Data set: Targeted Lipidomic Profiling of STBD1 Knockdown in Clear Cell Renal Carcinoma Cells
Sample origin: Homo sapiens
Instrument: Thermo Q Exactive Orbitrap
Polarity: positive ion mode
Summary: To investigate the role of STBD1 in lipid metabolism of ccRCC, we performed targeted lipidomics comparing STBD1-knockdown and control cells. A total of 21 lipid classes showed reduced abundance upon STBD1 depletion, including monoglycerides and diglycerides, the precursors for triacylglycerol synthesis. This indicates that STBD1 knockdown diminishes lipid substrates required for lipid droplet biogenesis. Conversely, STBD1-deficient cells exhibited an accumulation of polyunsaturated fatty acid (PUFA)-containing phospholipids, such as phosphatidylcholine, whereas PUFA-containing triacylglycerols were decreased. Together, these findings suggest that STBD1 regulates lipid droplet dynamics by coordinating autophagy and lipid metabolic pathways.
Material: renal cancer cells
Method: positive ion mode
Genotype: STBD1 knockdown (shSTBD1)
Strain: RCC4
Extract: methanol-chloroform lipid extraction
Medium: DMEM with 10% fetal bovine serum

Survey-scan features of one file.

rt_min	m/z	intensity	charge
5.62	528.499	4.3e5	1
5.62	822.565	7.7e4	1
5.62	216.923	6.3e4	-
5.62	824.580	5.0e4	1
5.62	820.548	5.0e4	-
5.62	796.548	4.6e4	1
5.62	587.392	3.9e4	1
5.62	762.564	3.9e4	-
5.62	772.549	3.8e4	1
5.62	846.563	3.8e4	-
5.62	840.575	3.7e4	-
5.62	838.558	3.6e4	-
5.65	508.458	6.7e4	1
5.65	428.385	3.6e4	-
5.65	366.323	3.5e4	-
5.68	513.536	6.3e5	1
5.68	459.249	4.2e4	1
5.68	473.265	3.3e4	-
5.70	387.290	1.0e5	1
5.70	886.560	8.4e4	1
5.70	891.516	4.4e4	1
5.70	913.498	3.8e4	1
5.70	869.534	3.5e4	-
5.73	673.529	4.7e4	1
5.73	469.510	4.2e4	-
5.76	650.476	5.0e4	1
5.76	464.432	4.2e4	-
5.79	557.563	3.9e4	1
5.79	722.534	3.2e4	1
5.81	955.570	4.6e5	1
5.81	939.597	4.3e5	1
5.81	934.641	3.2e5	1
5.81	528.499	2.1e5	1
5.81	550.481	5.5e4	-
5.84	337.274	6.6e4	1
5.84	586.541	4.4e4	1
5.87	506.455	1.7e5	1
5.87	790.808	3.2e4	-
5.90	403.378	3.2e4	-
5.92	422.303	3.4e4	1
